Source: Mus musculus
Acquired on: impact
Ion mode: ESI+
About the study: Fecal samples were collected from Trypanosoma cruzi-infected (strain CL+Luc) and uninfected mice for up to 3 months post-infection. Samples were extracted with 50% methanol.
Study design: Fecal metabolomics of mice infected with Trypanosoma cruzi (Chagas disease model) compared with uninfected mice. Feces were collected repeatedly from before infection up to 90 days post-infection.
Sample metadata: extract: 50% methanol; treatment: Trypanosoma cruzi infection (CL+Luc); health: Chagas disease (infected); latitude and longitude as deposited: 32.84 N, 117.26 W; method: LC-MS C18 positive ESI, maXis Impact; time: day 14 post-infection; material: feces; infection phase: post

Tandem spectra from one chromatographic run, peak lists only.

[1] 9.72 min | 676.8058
87.0519 (14%)
99.0869 (18%)
115.0821 (17%)
117.0974 (39%)
133.0923 (13%)
157.1287 (13%)
175.1392 (25%)
177.1162 (11%)
233.1802 (10%)
313.2037 (9%)
375.2400 (10%)
389.2559 (16%)
419.2617 (9%)
421.2452 (11%)
447.2977 (17%)
463.2923 (12%)
505.3358 (17%)
535.3492 (11%)
563.3777 (11%)
621.4214 (11%)
653.4148 (11%)
665.4473 (12%)
673.4532 (30%)
673.7166 (13%)
673.7852 (32%)
673.9570 (49%)
674.1177 (22%)
674.2103 (100%)
674.4580 (75%)
674.7077 (37%)
674.7840 (9%)
674.9575 (16%)

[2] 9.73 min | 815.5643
99.0881 (3%)
115.0818 (2%)
117.0973 (7%)
157.1105 (4%)
157.1258 (3%)
175.1386 (6%)
186.1294 (4%)
215.1504 (2%)
233.1804 (4%)
313.2028 (3%)
331.2161 (3%)
371.2466 (2%)
389.2551 (7%)
390.2590 (2%)
447.2960 (10%)
448.2999 (3%)
505.3371 (10%)
506.3433 (2%)
561.3619 (2%)
563.3806 (8%)
564.3845 (3%)
621.4222 (8%)
622.4210 (3%)
679.4636 (7%)
680.4664 (2%)
737.5051 (7%)
738.5096 (2%)
764.1940 (2%)
764.5353 (2%)
764.8647 (2%)
795.5473 (4%)
812.8964 (27%)
813.2295 (35%)
813.5655 (28%)
813.8995 (14%)
815.5640 (100%)

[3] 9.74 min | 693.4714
87.0508 (5%)
99.0880 (7%)
117.0981 (14%)
133.0921 (9%)
157.1271 (8%)
175.1384 (9%)
177.1188 (5%)
186.1315 (5%)
233.1797 (5%)
313.2013 (4%)
331.2111 (6%)
349.1890 (6%)
351.2289 (5%)
389.2530 (12%)
409.2681 (5%)
418.2601 (6%)
438.2900 (7%)
447.2924 (19%)
476.3018 (7%)
505.3334 (14%)
505.8225 (4%)
506.3410 (5%)
534.3433 (6%)
563.3730 (15%)
621.4194 (11%)
639.4014 (7%)
679.4610 (12%)
690.4772 (7%)
690.9753 (7%)
691.4685 (5%)
693.4672 (100%)

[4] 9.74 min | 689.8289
99.0870 (21%)
115.0819 (17%)
117.0984 (39%)
133.0917 (22%)
157.1112 (13%)
157.1284 (27%)
175.1381 (32%)
186.1297 (10%)
233.1802 (22%)
349.1866 (16%)
371.2444 (11%)
389.2538 (37%)
407.2261 (18%)
418.2574 (18%)
438.2924 (12%)
447.2934 (40%)
448.2998 (14%)
467.3173 (11%)
476.3055 (13%)
505.3327 (39%)
506.3375 (10%)
523.3141 (11%)
534.3433 (18%)
563.3762 (39%)
581.3552 (14%)
621.4177 (36%)
639.3993 (18%)
663.7847 (13%)
664.1196 (12%)
679.4663 (31%)
680.4619 (10%)
686.9400 (10%)
687.4529 (100%)
687.7886 (84%)
688.1246 (71%)

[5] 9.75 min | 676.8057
87.0511 (26%)
99.0876 (15%)
115.0802 (17%)
117.0975 (53%)
133.0923 (30%)
157.1288 (17%)
175.1385 (39%)
177.1190 (13%)
233.1793 (21%)
313.2021 (13%)
363.2025 (16%)
371.2438 (13%)
389.2570 (33%)
396.2456 (13%)
421.2447 (15%)
425.2672 (21%)
447.2973 (35%)
454.2911 (13%)
483.3059 (15%)
505.3355 (28%)
512.3272 (14%)
563.3785 (30%)
595.3712 (18%)
621.4193 (33%)
653.4104 (27%)
673.1167 (14%)
673.4507 (41%)
673.7137 (15%)
673.7855 (44%)
673.9555 (66%)
674.1197 (21%)
674.2082 (100%)
674.4604 (88%)
674.7097 (47%)
674.9611 (29%)

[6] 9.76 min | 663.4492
87.0513 (4%)
99.0874 (5%)
115.0825 (4%)
117.0980 (9%)
133.0923 (6%)
157.1096 (4%)
157.1269 (4%)
175.1384 (7%)
177.1191 (4%)
186.1298 (4%)
233.1794 (4%)
371.2480 (4%)
389.2529 (7%)
403.2501 (5%)
409.2719 (5%)
419.2630 (4%)
424.2740 (4%)
433.2809 (4%)
435.2627 (4%)
438.2871 (4%)
447.2989 (9%)
461.2962 (4%)
490.3136 (6%)
491.3210 (4%)
505.3346 (8%)
563.3794 (6%)
609.3855 (4%)
621.4202 (5%)
623.4056 (4%)
661.4366 (4%)
663.4482 (100%)

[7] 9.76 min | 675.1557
87.0510 (19%)
99.0881 (23%)
117.0978 (46%)
133.0922 (27%)
157.1295 (33%)
175.1385 (64%)
177.1183 (20%)
186.1293 (21%)
233.1785 (26%)
313.2059 (20%)
363.2051 (26%)
389.2550 (46%)
396.2469 (24%)
409.2710 (23%)
425.2676 (21%)
438.2947 (20%)
447.2981 (54%)
454.2854 (29%)
479.2878 (20%)
483.3097 (25%)
505.3363 (51%)
512.3298 (25%)
563.3787 (46%)
570.3705 (19%)
621.4214 (36%)
622.4233 (21%)
653.4208 (24%)
672.7803 (84%)
673.1128 (100%)
673.4482 (72%)

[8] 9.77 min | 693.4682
87.0519 (6%)
89.0675 (6%)
99.0866 (7%)
117.0977 (17%)
133.0924 (12%)
157.1282 (8%)
175.1371 (10%)
186.1309 (10%)
233.1784 (7%)
331.2170 (8%)
349.1868 (11%)
380.2508 (6%)
389.2506 (18%)
407.2308 (6%)
418.2570 (9%)
447.2894 (24%)
448.2946 (8%)
467.3059 (6%)
476.3000 (9%)
496.3352 (6%)
505.3318 (20%)
534.3412 (11%)
563.3760 (17%)
564.3774 (6%)
621.4165 (15%)
622.4205 (7%)
639.3926 (8%)
674.2111 (6%)
679.4660 (12%)
680.4693 (6%)
693.4670 (100%)

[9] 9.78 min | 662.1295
87.0514 (40%)
99.0870 (34%)
115.0826 (38%)
117.0982 (82%)
133.0912 (54%)
157.1099 (27%)
157.1276 (45%)
175.1389 (72%)
233.1791 (37%)
313.2047 (39%)
377.2161 (38%)
380.2484 (27%)
389.2558 (61%)
403.2499 (33%)
409.2704 (35%)
432.2727 (27%)
433.2805 (42%)
435.2580 (33%)
447.2971 (100%)
461.2916 (32%)
493.2992 (33%)
505.3363 (54%)
551.3466 (28%)
563.3777 (49%)
609.3842 (46%)
621.4223 (57%)
658.7731 (47%)
659.1125 (42%)
659.4396 (30%)

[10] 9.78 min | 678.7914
99.0874 (5%)
115.0821 (6%)
117.0971 (14%)
133.0926 (5%)
157.1267 (5%)
175.1383 (7%)
186.1301 (4%)
233.1805 (5%)
305.1620 (4%)
313.2012 (6%)
331.2148 (5%)
363.2040 (6%)
367.2244 (6%)
389.2543 (13%)
396.2474 (6%)
409.2728 (6%)
425.2666 (7%)
438.2891 (7%)
447.2954 (14%)
448.2997 (4%)
454.2892 (10%)
483.3080 (9%)
483.8099 (4%)
505.3389 (15%)
512.3299 (6%)
512.8254 (4%)
537.3266 (5%)
541.3488 (7%)
563.3824 (9%)
595.3682 (5%)
621.4205 (11%)
653.4157 (6%)
675.4515 (19%)
675.9496 (17%)
676.4542 (9%)
678.7921 (100%)

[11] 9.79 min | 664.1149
89.0664 (5%)
99.0869 (6%)
115.0817 (5%)
117.0972 (14%)
133.0929 (6%)
151.0912 (5%)
157.1284 (6%)
175.1386 (10%)
177.1188 (5%)
377.2185 (5%)
389.2566 (13%)
403.2527 (6%)
432.2711 (8%)
435.2623 (5%)
438.2925 (6%)
447.2973 (14%)
461.2954 (9%)
467.3142 (6%)
490.3161 (6%)
505.3377 (12%)
519.3358 (6%)
548.3599 (5%)
563.3792 (13%)
577.3792 (5%)
621.4189 (9%)
664.1168 (100%)

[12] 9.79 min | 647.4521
87.0507 (18%)
115.0810 (28%)
117.0972 (64%)
157.1289 (30%)
175.1380 (55%)
233.1797 (29%)
351.2256 (17%)
389.2533 (41%)
409.2702 (23%)
410.2607 (22%)
419.2650 (18%)
433.2795 (25%)
439.2829 (24%)
447.2941 (51%)
449.2767 (19%)
477.3023 (19%)
491.3185 (25%)
505.3343 (58%)
506.3395 (20%)
563.3777 (35%)
621.4188 (32%)
623.3981 (28%)
644.1010 (58%)
644.4338 (100%)
644.7690 (35%)
645.1069 (20%)

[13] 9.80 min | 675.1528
99.0882 (10%)
115.0820 (14%)
117.0973 (27%)
157.1283 (18%)
175.1388 (23%)
233.1811 (11%)
305.1606 (10%)
313.2022 (16%)
331.2120 (10%)
380.2506 (19%)
389.2531 (20%)
396.2465 (10%)
409.2690 (14%)
421.2462 (13%)
447.2972 (29%)
454.2833 (13%)
467.3100 (13%)
483.3091 (15%)
505.3370 (23%)
506.3399 (10%)
512.3285 (15%)
563.3781 (21%)
595.3657 (14%)
621.4237 (20%)
649.1071 (13%)
649.4409 (10%)
653.4141 (16%)
672.7784 (82%)
673.1133 (100%)
673.4496 (67%)

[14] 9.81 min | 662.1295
87.0511 (33%)
99.0872 (41%)
115.0814 (33%)
117.0972 (93%)
133.0920 (48%)
151.0927 (31%)
157.1278 (41%)
175.1385 (75%)
177.1195 (33%)
233.1778 (40%)
313.2041 (33%)
319.1758 (30%)
377.2200 (38%)
380.2487 (34%)
389.2548 (64%)
403.2531 (47%)
432.2771 (40%)
435.2588 (48%)
438.2948 (33%)
447.2966 (100%)
448.3000 (32%)
461.2942 (51%)
490.3160 (48%)
493.3016 (35%)
505.3368 (92%)
519.3381 (32%)
551.3432 (39%)
563.3772 (83%)
609.3851 (54%)
621.4211 (71%)
622.4274 (39%)
658.7715 (81%)
659.1044 (62%)

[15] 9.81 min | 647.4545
99.0862 (42%)
115.0825 (39%)
117.0973 (93%)
175.1387 (96%)
177.1178 (35%)
186.1299 (38%)
233.1805 (43%)
331.2087 (31%)
380.2493 (35%)
389.2544 (79%)
410.2617 (40%)
433.2794 (36%)
439.2812 (29%)
447.2962 (100%)
449.2751 (49%)
467.3116 (35%)
468.3039 (33%)
491.3217 (33%)
496.8369 (33%)
497.3233 (34%)
503.3231 (30%)
505.3371 (67%)
526.3459 (32%)
563.3796 (77%)
565.3570 (57%)
621.4189 (70%)
623.4011 (69%)
644.0958 (85%)
644.4371 (86%)
644.7654 (46%)

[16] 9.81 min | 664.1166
115.0834 (5%)
117.0969 (15%)
133.0913 (5%)
151.0904 (7%)
157.1280 (6%)
175.1376 (7%)
377.2179 (7%)
380.2501 (7%)
389.2552 (11%)
403.2550 (6%)
409.2720 (6%)
432.2723 (9%)
435.2637 (5%)
438.2965 (7%)
447.2956 (15%)
461.2932 (9%)
467.3105 (7%)
490.3126 (8%)
496.3340 (6%)
505.3384 (12%)
519.3378 (8%)
549.3574 (5%)
551.3451 (7%)
563.3801 (10%)
577.3759 (5%)
609.3862 (6%)
621.4216 (10%)
664.1156 (100%)

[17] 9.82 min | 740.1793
87.0521 (27%)
89.0669 (16%)
99.0872 (48%)
115.0812 (33%)
117.0973 (92%)
133.0927 (44%)
157.1276 (34%)
175.1368 (60%)
177.1192 (22%)
186.1307 (19%)
233.1790 (29%)
371.2412 (16%)
389.2514 (27%)
433.2788 (23%)
447.2946 (25%)
491.3149 (18%)
505.3399 (42%)
549.3530 (19%)
563.3813 (24%)
607.4039 (20%)
621.4136 (28%)
637.4203 (15%)
665.4410 (17%)
669.4054 (15%)
679.4620 (38%)
695.4583 (19%)
711.4562 (16%)
723.4850 (14%)
736.4868 (71%)
736.8224 (100%)
737.1578 (73%)
737.4973 (60%)
737.8309 (24%)
738.5080 (22%)

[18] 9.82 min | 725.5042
87.0520 (26%)
89.0685 (16%)
99.0873 (24%)
115.0817 (27%)
117.0971 (63%)
133.0915 (42%)
144.0842 (14%)
157.1270 (37%)
175.1386 (40%)
177.1184 (25%)
233.1789 (32%)
389.2510 (14%)
391.2305 (13%)
405.2508 (15%)
447.2971 (21%)
505.3412 (19%)
563.3776 (13%)
595.3712 (14%)
607.4043 (14%)
621.4202 (14%)
637.4107 (16%)
651.4314 (21%)
667.4226 (17%)
679.4658 (13%)
681.4447 (16%)
695.4691 (13%)
709.4752 (18%)
721.7391 (25%)
721.8090 (28%)
721.9929 (36%)
722.1520 (69%)
722.2380 (32%)
722.4827 (100%)
722.8190 (39%)
723.1478 (21%)
723.4874 (29%)

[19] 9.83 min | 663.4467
99.0876 (4%)
115.0815 (3%)
117.0966 (10%)
133.0914 (5%)
157.1283 (3%)
175.1377 (8%)
233.1786 (3%)
313.2000 (4%)
319.1735 (3%)
331.2112 (4%)
351.2291 (3%)
371.2451 (3%)
374.2303 (3%)
377.2171 (5%)
380.2511 (5%)
389.2542 (9%)
403.2512 (3%)
432.2722 (5%)
433.2786 (3%)
435.2570 (5%)
438.2934 (3%)
447.2946 (12%)
461.2945 (7%)
490.3151 (4%)
493.3018 (3%)
505.3366 (10%)
519.3360 (5%)
548.3553 (4%)
551.3408 (3%)
563.3779 (8%)
609.3799 (4%)
621.4197 (7%)
663.4457 (100%)

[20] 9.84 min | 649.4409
99.0867 (5%)
117.0970 (12%)
133.0918 (5%)
157.1263 (5%)
175.1385 (8%)
186.1303 (5%)
233.1791 (5%)
313.2031 (4%)
331.2138 (5%)
333.1891 (4%)
352.2150 (4%)
380.2491 (4%)
381.2399 (5%)
389.2533 (11%)
391.2328 (8%)
409.2684 (4%)
410.2608 (5%)
433.2771 (4%)
438.2887 (6%)
439.2827 (11%)
447.2952 (12%)
449.2711 (6%)
468.2999 (5%)
497.3225 (6%)
497.8201 (5%)
505.3369 (11%)
526.3459 (6%)
555.3657 (5%)
563.3762 (10%)
584.3845 (4%)
621.4186 (8%)
623.3978 (6%)
647.4432 (4%)
649.4385 (100%)

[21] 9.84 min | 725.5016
87.0507 (36%)
89.0668 (25%)
99.0871 (30%)
115.0819 (27%)
117.0966 (66%)
133.0918 (41%)
157.1278 (25%)
175.1383 (62%)
177.1188 (27%)
233.1787 (31%)
389.2523 (28%)
425.2665 (14%)
446.2882 (15%)
447.2939 (37%)
451.2539 (14%)
477.3070 (21%)
505.3272 (33%)
549.3572 (14%)
563.3766 (35%)
565.3572 (14%)
621.4225 (22%)
651.4281 (14%)
679.4623 (23%)
683.4234 (16%)
695.4484 (14%)
721.4756 (15%)
721.7366 (22%)
721.8046 (47%)
721.9905 (40%)
722.1450 (69%)
722.2361 (31%)
722.4807 (100%)
722.8167 (40%)
723.1495 (29%)
723.4800 (21%)

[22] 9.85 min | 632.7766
99.0868 (30%)
117.0967 (87%)
157.1289 (57%)
175.1364 (64%)
186.1314 (28%)
233.1793 (39%)
313.2005 (35%)
331.2126 (29%)
380.2444 (28%)
388.2464 (33%)
389.2523 (100%)
405.2483 (47%)
409.2690 (39%)
417.2666 (28%)
446.2886 (37%)
447.2962 (95%)
448.2968 (37%)
463.2897 (46%)
467.3105 (38%)
475.3063 (46%)
504.3284 (36%)
505.3344 (83%)
521.3300 (35%)
563.3761 (60%)
579.3707 (30%)
621.4147 (66%)
629.4244 (56%)
629.7558 (74%)
630.0853 (37%)

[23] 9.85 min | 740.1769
87.0514 (19%)
89.0667 (23%)
99.0863 (34%)
115.0821 (38%)
117.0969 (90%)
133.0910 (26%)
144.0820 (18%)
157.1279 (24%)
175.1386 (68%)
177.1157 (21%)
186.1286 (21%)
233.1800 (30%)
313.2044 (16%)
389.2496 (35%)
433.2755 (17%)
437.2336 (22%)
438.2881 (17%)
447.2937 (28%)
462.2831 (18%)
491.3074 (22%)
505.3355 (44%)
549.3522 (27%)
553.3156 (17%)
563.3819 (22%)
607.3892 (23%)
621.4188 (33%)
669.4025 (22%)
679.4559 (27%)
723.4856 (20%)
727.4489 (18%)
736.4830 (86%)
736.8199 (100%)
737.1564 (69%)
737.4969 (76%)
737.8237 (16%)
738.4975 (20%)

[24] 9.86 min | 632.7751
87.0522 (28%)
89.0668 (28%)
99.0868 (27%)
117.0968 (71%)
133.0906 (30%)
157.1254 (27%)
175.1361 (47%)
331.2108 (26%)
347.2074 (27%)
359.2258 (28%)
388.2448 (24%)
389.2552 (83%)
405.2469 (47%)
417.2672 (42%)
433.2781 (27%)
446.2860 (30%)
447.2928 (100%)
463.2881 (39%)
475.3062 (26%)
505.3343 (76%)
506.3398 (30%)
521.3307 (31%)
561.3571 (25%)
563.3755 (61%)
579.3686 (29%)
621.4167 (63%)
622.4230 (29%)
629.4186 (26%)
629.7538 (29%)
630.0891 (24%)
630.4255 (29%)

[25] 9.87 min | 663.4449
99.0861 (4%)
117.0970 (10%)
133.0916 (5%)
151.0904 (4%)
157.1275 (4%)
175.1371 (7%)
186.1290 (6%)
233.1786 (6%)
313.2019 (4%)
331.2102 (4%)
374.2285 (4%)
377.2149 (5%)
380.2496 (4%)
389.2533 (9%)
403.2507 (5%)
409.2699 (5%)
432.2690 (7%)
438.2899 (5%)
447.2926 (10%)
461.2945 (6%)
467.3086 (5%)
490.3145 (7%)
490.8193 (4%)
493.2985 (4%)
505.3352 (13%)
519.3344 (5%)
551.3364 (5%)
563.3763 (8%)
609.3822 (6%)
621.4179 (7%)
663.4454 (100%)

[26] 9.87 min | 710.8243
87.0505 (36%)
99.0864 (32%)
115.0816 (28%)
117.0967 (80%)
133.0922 (41%)
157.1273 (36%)
175.1383 (56%)
177.1174 (28%)
233.1803 (31%)
331.2114 (18%)
389.2458 (33%)
410.2582 (19%)
424.2705 (20%)
447.2896 (35%)
453.2883 (20%)
477.3097 (25%)
483.3091 (19%)
505.3313 (38%)
563.3690 (33%)
593.3839 (27%)
621.4174 (29%)
639.3991 (19%)
665.4434 (21%)
679.4604 (20%)
681.4395 (18%)
695.4551 (24%)
697.4327 (19%)
707.1314 (28%)
707.4679 (100%)
707.8045 (84%)
708.1390 (56%)
708.4702 (22%)

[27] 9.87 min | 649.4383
99.0866 (4%)
117.0972 (11%)
133.0911 (6%)
157.1100 (6%)
175.1374 (9%)
186.1308 (5%)
313.2008 (6%)
331.2120 (5%)
351.2315 (4%)
371.2425 (6%)
380.2492 (7%)
381.2395 (6%)
389.2543 (12%)
391.2292 (8%)
409.2700 (11%)
410.2571 (10%)
438.2891 (6%)
439.2787 (4%)
447.2943 (15%)
449.2720 (8%)
467.3020 (7%)
468.3010 (8%)
468.8057 (5%)
497.3229 (7%)
505.3342 (13%)
506.3369 (5%)
563.3761 (10%)
621.4120 (9%)
623.4000 (8%)
646.4276 (5%)
649.4371 (100%)

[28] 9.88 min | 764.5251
115.0814 (5%)
117.0976 (13%)
157.1095 (5%)
157.1271 (6%)
175.1376 (10%)
186.1287 (7%)
233.1776 (6%)
313.2008 (5%)
351.2264 (5%)
371.2393 (5%)
380.2491 (9%)
389.2530 (10%)
409.2691 (11%)
409.7716 (5%)
438.2903 (15%)
438.7918 (6%)
447.2938 (13%)
467.3105 (15%)
467.8117 (8%)
496.3306 (14%)
496.8319 (9%)
505.3345 (12%)
525.3525 (13%)
525.8529 (7%)
554.3721 (8%)
554.8760 (6%)
563.3752 (10%)
583.3932 (6%)
621.4197 (10%)
679.4602 (11%)
680.4644 (5%)
737.5005 (12%)
738.5094 (6%)
761.1758 (5%)
761.5085 (6%)
764.5277 (100%)

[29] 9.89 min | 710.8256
87.0514 (29%)
89.0654 (25%)
99.0874 (30%)
115.0811 (38%)
117.0977 (100%)
133.0915 (52%)
157.1284 (48%)
175.1382 (70%)
177.1188 (23%)
233.1795 (35%)
349.1865 (21%)
389.2516 (46%)
407.2265 (20%)
447.2884 (53%)
467.3027 (21%)
476.2984 (26%)
491.3234 (24%)
505.3307 (69%)
534.3415 (23%)
563.3754 (58%)
621.4105 (39%)
639.3898 (27%)
651.4242 (21%)
679.4587 (26%)
681.4449 (23%)
695.4551 (20%)
697.4399 (27%)
707.1309 (34%)
707.4710 (65%)
707.8057 (88%)
708.1423 (35%)
708.4621 (22%)

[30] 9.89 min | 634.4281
117.0968 (6%)
157.1274 (3%)
175.1368 (4%)
186.1277 (3%)
233.1783 (2%)
313.2028 (4%)
331.2124 (4%)
347.2067 (3%)
380.2471 (3%)
388.2448 (3%)
389.2527 (10%)
405.2480 (4%)
409.2700 (3%)
417.2661 (5%)
429.2865 (2%)
438.2914 (2%)
446.2890 (5%)
447.2942 (10%)
448.2970 (3%)
463.2884 (4%)
475.3058 (4%)
504.3277 (4%)
505.3345 (7%)
506.3397 (3%)
521.3298 (3%)
563.3748 (8%)
564.3818 (3%)
579.3741 (4%)
621.4162 (6%)
631.4108 (6%)
631.6633 (5%)
631.9091 (3%)
634.4286 (100%)

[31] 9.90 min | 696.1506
87.0515 (37%)
99.0875 (31%)
115.0812 (29%)
117.0966 (70%)
133.0919 (29%)
157.1276 (42%)
175.1383 (48%)
233.1786 (27%)
389.2529 (31%)
405.2459 (17%)
409.2701 (16%)
410.2627 (21%)
417.2640 (19%)
419.2632 (20%)
447.2970 (35%)
467.3109 (16%)
491.3233 (19%)
497.3228 (19%)
505.3323 (26%)
521.3304 (18%)
563.3768 (24%)
621.4158 (27%)
651.4249 (18%)
679.4578 (26%)
692.4610 (19%)
692.7944 (56%)
693.1300 (100%)
693.4619 (56%)
693.8032 (31%)

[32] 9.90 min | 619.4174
87.0511 (2%)
117.0974 (5%)
157.1254 (2%)
175.1376 (5%)
313.1983 (4%)
361.2255 (3%)
366.2332 (3%)
371.2404 (2%)
389.2530 (7%)
395.2530 (3%)
419.2671 (6%)
424.2754 (4%)
447.2926 (9%)
448.2987 (2%)
453.2931 (3%)
467.3087 (2%)
477.3039 (4%)
482.3170 (2%)
505.3358 (7%)
511.3361 (2%)
535.3453 (5%)
540.3574 (2%)
563.3761 (6%)
593.3841 (3%)
617.4088 (2%)
619.4188 (100%)

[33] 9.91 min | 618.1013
87.0507 (31%)
99.0862 (33%)
115.0796 (30%)
117.0967 (77%)
175.1381 (61%)
186.1290 (31%)
313.1982 (32%)
331.2087 (34%)
380.2495 (47%)
389.2535 (89%)
395.2562 (41%)
409.2702 (40%)
419.2614 (74%)
447.2952 (93%)
453.2981 (34%)
477.3019 (61%)
478.3073 (32%)
505.3358 (100%)
506.3403 (31%)
535.3486 (65%)
563.3777 (80%)
564.3823 (30%)
593.3844 (45%)
614.7460 (30%)
615.0823 (42%)
615.4177 (60%)
615.6641 (77%)
615.9145 (63%)

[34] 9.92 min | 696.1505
87.0513 (34%)
89.0666 (31%)
99.0877 (44%)
115.0811 (27%)
117.0968 (100%)
133.0918 (40%)
157.1270 (32%)
175.1381 (69%)
233.1790 (29%)
313.2018 (21%)
363.2006 (20%)
380.2465 (22%)
389.2528 (45%)
419.2644 (20%)
421.2472 (24%)
438.2889 (22%)
447.2946 (60%)
467.3093 (19%)
483.3074 (21%)
490.3130 (20%)
505.3371 (48%)
512.3245 (20%)
549.3632 (19%)
563.3779 (44%)
595.3691 (24%)
621.4204 (32%)
653.4074 (23%)
679.4605 (40%)
692.4631 (25%)
692.7936 (80%)
693.1296 (81%)
693.4670 (47%)
693.8003 (24%)

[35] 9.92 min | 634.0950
89.0679 (3%)
115.0821 (4%)
117.0979 (9%)
133.0901 (3%)
175.1379 (6%)
233.1793 (4%)
313.2008 (3%)
331.2115 (3%)
347.2073 (3%)
359.2295 (3%)
380.2473 (3%)
388.2470 (4%)
388.7495 (3%)
389.2514 (11%)
405.2441 (5%)
409.2686 (3%)
417.2657 (4%)
438.2860 (3%)
446.2886 (6%)
447.2920 (11%)
463.2923 (5%)
475.3073 (5%)
504.3265 (4%)
505.3345 (10%)
506.3412 (3%)
521.3300 (5%)
562.3687 (3%)
563.3801 (7%)
579.3741 (4%)
621.4191 (9%)
631.4146 (5%)
631.6620 (6%)
631.9120 (5%)
634.0944 (100%)

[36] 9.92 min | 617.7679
87.0520 (29%)
115.0822 (39%)
117.0973 (72%)
157.1275 (34%)
175.1388 (41%)
186.1290 (36%)
313.2007 (31%)
361.2243 (54%)
371.2379 (29%)
389.2521 (91%)
395.2533 (30%)
409.2681 (32%)
419.2640 (79%)
424.2772 (55%)
438.2876 (35%)
438.7910 (32%)
447.2945 (100%)
448.2982 (30%)
453.2963 (41%)
453.7977 (33%)
477.3079 (57%)
482.3163 (40%)
505.3372 (88%)
506.3389 (32%)
535.3466 (55%)
563.3768 (71%)
593.3889 (52%)
615.4213 (68%)
615.6707 (60%)
615.9219 (57%)
616.1707 (38%)

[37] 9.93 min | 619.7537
117.0980 (4%)
157.1270 (2%)
175.1381 (3%)
233.1777 (2%)
313.2019 (3%)
331.2124 (2%)
361.2224 (3%)
371.2459 (2%)
380.2484 (2%)
389.2527 (7%)
395.2546 (4%)
409.2666 (3%)
419.2653 (4%)
424.2763 (4%)
433.2812 (2%)
447.2944 (7%)
448.3009 (3%)
453.2994 (4%)
477.3068 (3%)
482.3203 (3%)
482.8221 (2%)
505.3369 (8%)
535.3477 (3%)
563.3804 (5%)
564.3821 (2%)
593.3893 (3%)
594.3943 (2%)
619.7532 (100%)

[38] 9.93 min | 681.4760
89.0671 (20%)
99.0875 (26%)
115.0816 (38%)
117.0969 (61%)
133.0930 (36%)
157.1252 (29%)
175.1373 (51%)
177.1220 (24%)
186.1306 (18%)
233.1797 (33%)
377.2201 (23%)
389.2516 (35%)
409.2698 (20%)
419.2623 (20%)
432.2776 (17%)
446.2878 (17%)
447.2939 (38%)
505.3354 (40%)
563.3746 (32%)
579.3753 (17%)
607.4092 (17%)
621.4189 (30%)
637.4118 (19%)
651.4325 (18%)
663.2020 (24%)
667.4256 (18%)
678.1206 (65%)
678.4543 (100%)
678.7893 (54%)
678.9390 (27%)
679.1252 (38%)
679.1923 (36%)
679.4553 (73%)

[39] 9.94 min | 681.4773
87.0517 (27%)
89.0668 (32%)
99.0870 (31%)
108.0929 (25%)
115.0817 (35%)
117.0968 (82%)
133.0922 (44%)
157.1286 (36%)
175.1387 (64%)
186.1309 (26%)
233.1806 (32%)
371.2440 (24%)
389.2547 (57%)
405.2486 (26%)
419.2618 (24%)
433.2813 (28%)
438.2868 (24%)
447.2951 (64%)
490.3187 (27%)
505.3344 (53%)
519.3372 (26%)
535.3494 (24%)
549.3632 (28%)
551.3422 (24%)
563.3773 (55%)
621.4187 (48%)
622.4236 (23%)
665.4492 (24%)
667.4283 (31%)
678.1212 (52%)
678.4565 (100%)
678.7908 (66%)
678.9445 (32%)
679.1249 (25%)
679.1934 (46%)
679.4567 (92%)

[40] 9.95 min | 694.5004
87.0515 (18%)
89.0664 (14%)
99.0872 (24%)
115.0818 (17%)
117.0976 (63%)
133.0916 (27%)
157.1280 (27%)
173.1047 (18%)
175.1381 (37%)
177.1178 (13%)
233.1810 (28%)
313.1996 (15%)
331.2137 (16%)
363.2014 (22%)
380.2481 (19%)
389.2550 (37%)
396.2468 (16%)
409.2726 (20%)
425.2649 (19%)
438.2930 (16%)
447.2944 (55%)
454.2881 (17%)
467.3154 (16%)
483.3077 (23%)
505.3359 (31%)
512.3278 (19%)
541.3483 (25%)
563.3777 (35%)
570.3698 (17%)
595.3740 (16%)
621.4196 (40%)
653.4143 (21%)
679.4639 (33%)
692.1263 (100%)
692.4617 (95%)
692.7947 (78%)
